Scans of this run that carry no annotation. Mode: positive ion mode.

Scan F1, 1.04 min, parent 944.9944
146.065	488
307.081	454
319.859	397
420.820	625
467.120	420
536.804	500
594.646	500
628.708	375
647.700	727
661.661	352
686.573	431
786.937	443
818.975	363
944.997	999

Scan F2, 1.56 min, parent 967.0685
485.804	71
588.729	86
740.664	66
756.780	66
791.741	69
792.950	81
831.166	67
921.644	140
921.909	84
922.007	999
922.109	74
922.253	81
923.004	410
924.013	119

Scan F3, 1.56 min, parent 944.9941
197.112	264
366.717	202
562.858	238
627.832	243
630.230	311
631.903	285
673.846	326
688.434	212
792.619	233
800.985	207
835.452	212
894.408	223
934.044	212
944.995	999

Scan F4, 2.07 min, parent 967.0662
152.057	83
365.109	112
784.971	74
842.754	74
849.310	91
869.989	138
889.984	83
921.722	131
922.006	999
922.170	102
922.938	91
923.016	535
925.008	108
945.861	97

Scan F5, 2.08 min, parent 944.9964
225.107	313
332.231	490
413.981	274
453.711	519
646.750	284
671.031	343
733.045	558
739.815	402
798.939	402
808.706	372
832.915	450
881.465	382
900.046	313
944.990	999

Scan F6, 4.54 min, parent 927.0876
86.093	103
283.098	81
345.189	86
643.009	85
669.240	85
693.953	103
706.762	88
750.896	83
902.964	160
903.658	81
921.208	91
922.007	235
923.010	999
924.019	520

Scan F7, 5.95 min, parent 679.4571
116.913	142
184.098	147
222.096	145
259.147	164
274.976	154
419.203	166
500.347	135
549.008	142
553.231	150
554.930	162
606.998	147
623.044	130
677.214	227
679.459	999

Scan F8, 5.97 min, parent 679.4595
111.004	148
176.069	120
249.071	105
376.187	125
403.109	114
413.132	105
415.029	146
433.122	107
443.936	118
491.004	110
524.846	112
641.331	120
649.305	107
679.463	999

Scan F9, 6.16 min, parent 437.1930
129.067	74
137.081	54
141.957	71
171.080	56
184.075	130
196.909	56
203.025	54
268.178	60
300.860	63
323.228	66
329.151	60
391.130	56
411.159	65
437.193	999

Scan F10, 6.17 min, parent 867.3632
184.084	63
258.932	77
264.231	78
418.812	72
437.199	158
452.162	66
453.167	999
453.216	87
454.171	370
455.172	305
456.161	92
457.168	72
566.135	69
591.176	66

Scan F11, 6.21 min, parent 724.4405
233.113	116
237.039	116
237.149	114
277.037	140
299.087	138
349.070	114
352.921	114
375.059	149
399.211	112
437.193	999
438.197	382
453.169	116
481.894	121
489.165	119

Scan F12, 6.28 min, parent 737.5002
109.100	149
184.076	138
252.790	122
407.243	166
421.175	173
437.194	320
510.829	133
512.281	186
536.105	146
553.073	138
570.239	144
593.024	129
611.164	129
737.502	999

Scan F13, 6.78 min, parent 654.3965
150.936	83
183.979	89
184.072	999
226.146	87
310.897	82
313.282	82
333.207	127
343.191	89
371.162	87
462.214	80
516.166	85
530.170	86
618.374	119
620.388	106

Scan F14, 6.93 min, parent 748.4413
125.001	158
133.089	134
153.056	146
184.074	999
185.078	151
222.096	175
313.271	227
490.362	134
497.333	163
541.387	160
597.379	205
611.380	151
694.959	136
712.431	191

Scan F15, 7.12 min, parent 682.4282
125.001	55
126.016	65
167.035	55
184.072	999
194.013	50
237.011	51
313.267	85
342.310	53
349.234	50
352.189	58
384.944	56
425.318	52
632.389	106
633.395	119

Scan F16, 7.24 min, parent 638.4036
86.095	116
90.061	77
104.072	77
123.057	77
152.054	89
154.083	73
161.062	94
165.088	76
168.996	78
184.074	999
185.078	86
339.292	135
367.243	125
466.378	77

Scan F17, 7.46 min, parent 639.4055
111.112	194
167.979	184
184.072	999
185.069	180
215.142	184
250.010	214
338.112	194
347.234	247
374.235	234
410.739	257
448.723	200
459.322	204
465.219	194
639.405	508

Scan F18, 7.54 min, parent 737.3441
99.119	163
109.106	163
184.072	999
185.082	199
203.189	149
283.013	322
341.300	225
347.219	161
477.311	246
477.358	159
478.313	383
555.380	220
735.455	213
737.351	400

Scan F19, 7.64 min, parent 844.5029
53.933	195
184.074	999
187.076	172
198.054	128
244.133	128
282.275	151
313.272	213
339.305	140
346.387	154
385.267	133
661.612	259
674.445	144
808.016	147
842.514	167

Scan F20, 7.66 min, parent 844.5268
52.935	85
120.092	88
159.121	83
165.096	85
183.968	104
184.072	999
185.074	141
211.082	83
313.274	102
481.192	84
663.616	87
826.467	98
827.594	101
844.539	177

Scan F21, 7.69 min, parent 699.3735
139.148	89
184.073	338
207.207	91
314.098	101
343.220	133
347.217	154
373.242	144
376.253	152
395.321	120
425.330	92
439.340	999
440.343	328
471.315	91
643.327	124

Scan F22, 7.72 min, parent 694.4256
86.095	99
164.927	81
184.073	999
185.073	119
185.099	83
186.080	82
236.131	85
313.272	85
347.214	138
350.234	99
360.384	95
397.234	128
439.343	112
694.422	210

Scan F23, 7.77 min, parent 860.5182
104.107	90
114.865	84
147.084	78
184.073	999
250.146	76
313.264	89
341.168	84
368.158	98
451.313	81
525.038	80
537.392	209
648.450	94
858.512	112
858.646	85

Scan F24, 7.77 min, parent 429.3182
83.027	85
104.107	96
107.081	89
133.128	68
169.084	73
281.131	70
331.247	89
355.222	82
357.225	67
371.163	128
401.168	79
411.212	67
411.365	65
429.315	999

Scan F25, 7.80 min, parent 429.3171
80.943	83
93.070	104
135.045	102
136.118	104
165.019	94
184.070	159
219.211	85
226.110	90
261.084	96
325.334	155
365.189	86
368.184	83
378.361	99
429.316	999

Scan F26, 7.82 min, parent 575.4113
178.068	112
205.010	102
243.066	97
293.203	112
305.220	100
313.263	97
319.223	106
349.181	116
395.720	102
455.355	99
471.154	106
513.302	100
573.381	132
575.416	999

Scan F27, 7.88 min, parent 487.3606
147.081	89
184.071	86
187.074	82
198.900	83
232.070	75
249.159	73
257.123	82
266.936	75
305.196	91
350.900	91
405.299	68
428.348	91
479.353	117
487.357	999

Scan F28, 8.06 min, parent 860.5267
85.030	147
133.091	182
135.003	194
184.073	999
186.186	174
196.039	162
224.109	147
239.238	152
347.214	590
347.247	234
504.951	145
538.182	172
701.435	167
842.496	232

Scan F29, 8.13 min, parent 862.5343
63.921	101
74.901	96
184.072	999
211.114	103
339.290	96
347.186	96
377.268	157
473.146	108
507.370	95
537.393	142
603.545	113
674.527	96
689.422	139
825.508	108

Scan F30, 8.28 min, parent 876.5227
132.100	111
157.156	97
184.073	999
185.074	297
186.078	97
358.981	106
359.256	101
475.375	99
537.402	121
561.439	107
689.637	117
729.099	101
837.044	104
876.514	106

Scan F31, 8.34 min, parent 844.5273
119.083	131
133.091	140
184.073	999
185.074	161
207.992	111
218.996	111
330.173	125
331.220	338
352.286	109
378.350	107
496.344	113
537.391	593
538.397	158
661.047	140

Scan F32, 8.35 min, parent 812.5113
86.095	146
115.076	133
184.072	999
201.126	140
226.960	169
323.196	144
407.319	133
453.287	135
499.365	144
537.401	227
538.389	203
625.516	144
672.493	175
796.520	162

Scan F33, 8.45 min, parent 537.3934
98.947	85
117.020	110
143.108	95
161.143	82
173.132	81
184.076	92
229.232	97
237.023	85
287.233	85
291.198	98
305.237	89
446.259	89
463.249	97
537.390	999

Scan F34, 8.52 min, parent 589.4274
97.066	115
133.068	125
175.110	115
176.063	93
184.065	98
185.090	104
202.029	87
242.279	89
253.062	112
292.962	131
318.176	93
364.171	102
499.400	136
589.429	999

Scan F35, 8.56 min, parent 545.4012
95.013	105
111.041	93
133.098	92
154.130	88
184.076	88
188.962	88
237.109	103
380.281	98
425.149	95
429.320	98
446.264	107
448.189	93
511.331	88
545.401	999

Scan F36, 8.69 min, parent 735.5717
104.066	87
111.912	90
184.073	365
263.199	74
337.196	82
377.298	110
379.282	999
380.289	218
381.296	76
382.289	92
507.890	78
537.412	108
667.437	76
677.377	82

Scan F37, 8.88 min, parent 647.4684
132.100	130
160.115	132
209.092	150
233.180	138
247.083	170
286.156	132
297.031	161
317.213	161
363.152	181
481.287	179
481.345	181
601.384	141
645.418	236
647.465	999

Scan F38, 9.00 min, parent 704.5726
89.904	104
176.074	90
184.074	999
184.214	155
185.078	99
368.223	100
381.197	99
381.325	88
390.172	104
391.323	104
429.308	99
536.385	85
643.458	122
702.467	134

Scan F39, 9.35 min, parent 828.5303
104.106	92
127.079	114
184.073	999
189.069	106
224.165	95
295.229	89
416.132	100
644.487	95
645.289	114
668.480	94
740.442	97
812.558	97
826.590	106
828.541	138

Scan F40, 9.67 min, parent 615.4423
108.080	175
163.905	131
229.139	125
255.223	131
314.997	136
317.287	148
335.216	118
343.168	129
425.318	120
514.573	122
526.646	118
612.894	134
613.475	127
615.441	999

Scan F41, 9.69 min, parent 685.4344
89.913	134
99.042	105
162.901	158
171.999	111
186.930	156
228.129	134
311.310	107
315.184	154
372.181	136
475.284	105
598.407	113
683.453	130
683.512	113
685.436	999

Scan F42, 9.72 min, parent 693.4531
126.099	94
184.076	115
242.289	94
315.099	95
393.296	194
426.257	122
450.393	118
467.387	99
482.318	125
505.348	339
506.354	209
691.459	104
691.476	99
693.453	999

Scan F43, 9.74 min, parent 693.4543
203.124	96
249.100	108
310.295	108
329.245	159
339.199	105
407.034	107
429.174	88
437.212	188
494.566	88
506.355	120
564.411	89
691.457	163
691.496	209
693.456	999

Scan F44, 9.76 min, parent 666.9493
87.044	999
115.075	503
117.089	393
203.127	570
229.144	771
233.172	433
258.160	586
261.169	417
417.247	389
552.334	385
607.384	787
608.394	771
663.458	515
664.459	570

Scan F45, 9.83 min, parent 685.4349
50.930	20
83.083	23
131.089	22
139.071	23
170.192	27
190.902	45
199.071	22
200.107	21
261.081	25
421.314	21
433.362	21
488.141	22
490.344	21
685.435	999

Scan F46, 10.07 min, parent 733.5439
76.875	137
156.091	137
166.124	181
184.073	999
186.080	179
186.123	140
242.273	137
268.823	137
306.252	156
365.230	140
367.319	163
727.114	151
731.479	167
733.543	697

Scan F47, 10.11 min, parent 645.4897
133.082	104
138.909	95
149.037	112
202.892	125
283.894	98
285.813	100
332.815	100
473.314	120
480.011	110
507.354	122
539.589	133
574.400	139
602.354	104
645.490	999

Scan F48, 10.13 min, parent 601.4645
117.094	107
148.085	92
223.066	122
232.952	94
293.224	87
313.281	85
331.898	94
335.664	84
392.114	87
469.348	84
471.219	99
512.411	95
557.438	104
601.463	999

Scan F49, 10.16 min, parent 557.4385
184.924	81
189.116	97
233.080	73
236.210	86
238.031	73
283.158	101
284.822	92
346.279	77
369.016	75
400.082	81
512.119	91
533.681	87
554.874	145
557.438	999

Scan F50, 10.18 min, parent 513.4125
90.976	124
113.135	113
235.096	107
256.266	106
290.798	115
301.205	116
343.816	102
401.219	122
431.274	131
453.351	113
469.329	149
469.378	106
511.284	113
513.411	999

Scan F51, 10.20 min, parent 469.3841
116.995	84
184.886	107
251.244	73
268.801	87
325.225	72
371.158	86
377.055	77
381.337	73
384.366	87
425.333	76
466.533	127
466.970	84
467.318	73
469.385	999

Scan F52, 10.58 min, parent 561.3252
182.126	148
196.081	144
252.872	130
281.294	144
284.813	199
399.203	142
467.395	130
516.362	138
536.850	134
552.689	142
558.452	190
559.381	999
559.516	545
561.319	564

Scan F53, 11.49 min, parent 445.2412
80.950	139
101.069	128
126.166	155
175.034	141
215.102	133
269.228	124
303.200	124
334.170	135
338.026	137
353.233	126
399.235	188
400.238	228
443.345	230
445.245	999

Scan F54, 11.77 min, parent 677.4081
134.999	131
138.904	138
184.886	131
206.898	131
216.923	174
261.068	131
279.188	143
311.131	138
373.198	140
470.529	159
513.000	140
607.444	164
675.469	255
677.405	999

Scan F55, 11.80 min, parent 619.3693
101.072	144
157.083	162
247.102	146
247.203	150
284.273	148
294.211	160
317.216	137
333.159	139
341.013	139
457.202	137
457.304	139
573.360	201
617.400	214
619.366	999

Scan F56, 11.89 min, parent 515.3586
85.984	104
90.974	137
176.056	104
215.116	124
218.914	112
227.029	139
276.931	131
277.063	116
298.273	145
323.156	126
387.170	118
469.317	108
513.415	110
515.354	999

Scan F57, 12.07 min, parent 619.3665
97.066	148
158.965	159
185.148	154
190.897	137
275.969	139
280.978	165
370.125	182
371.246	145
533.250	139
560.338	141
573.350	139
617.398	224
617.497	193
619.360	999

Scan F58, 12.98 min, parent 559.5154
165.111	163
175.023	199
216.916	238
221.013	169
226.953	380
227.194	193
242.843	175
357.142	353
358.169	166
425.208	190
480.377	199
515.329	344
557.016	199
559.512	999

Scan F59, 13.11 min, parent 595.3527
80.947	107
116.143	109
226.957	103
311.314	123
331.217	111
455.232	103
457.113	125
518.789	119
537.395	999
537.522	105
538.396	187
539.377	230
539.410	179
593.343	107

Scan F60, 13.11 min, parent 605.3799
124.085	140
211.241	140
227.113	108
261.183	134
436.969	106
458.810	113
461.799	173
537.392	999
538.400	336
539.392	124
589.066	120
602.467	115
603.407	237
605.379	117

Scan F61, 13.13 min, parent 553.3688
123.115	137
175.115	137
216.925	142
252.964	140
278.202	142
296.261	135
298.352	135
303.019	123
313.178	204
386.161	155
413.096	150
550.628	999
550.710	165
551.628	319

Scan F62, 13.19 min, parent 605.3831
193.009	77
200.951	110
287.186	80
329.253	83
336.834	90
336.926	87
371.150	123
404.911	87
428.999	79
537.395	999
538.396	445
539.395	86
603.401	246
603.521	89

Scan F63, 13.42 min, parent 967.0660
155.141	112
472.670	125
489.886	111
747.289	111
763.142	89
777.780	102
797.590	89
815.770	111
895.698	96
918.652	93
922.007	999
922.114	145
923.003	137
924.016	96

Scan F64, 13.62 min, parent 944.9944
171.132	381
239.149	412
246.855	400
248.900	490
288.927	545
289.928	381
374.936	448
455.249	400
459.274	387
632.347	466
638.731	412
741.703	387
815.917	527
944.989	999

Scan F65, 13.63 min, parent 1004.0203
58.938	217
101.074	172
214.961	141
370.955	133
491.732	139
491.904	125
830.031	133
832.232	147
836.946	139
855.776	125
890.612	125
943.997	999
944.128	129
944.993	282

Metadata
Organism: Mus musculus
Instrument: maXis
Run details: health: healthy; genotype: specific pathogen free; method: extraction ethanol-water (9:1); C18 positive ESI; sex: female; extract: ethanol-water (9:1)
Title: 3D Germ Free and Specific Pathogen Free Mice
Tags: mouse
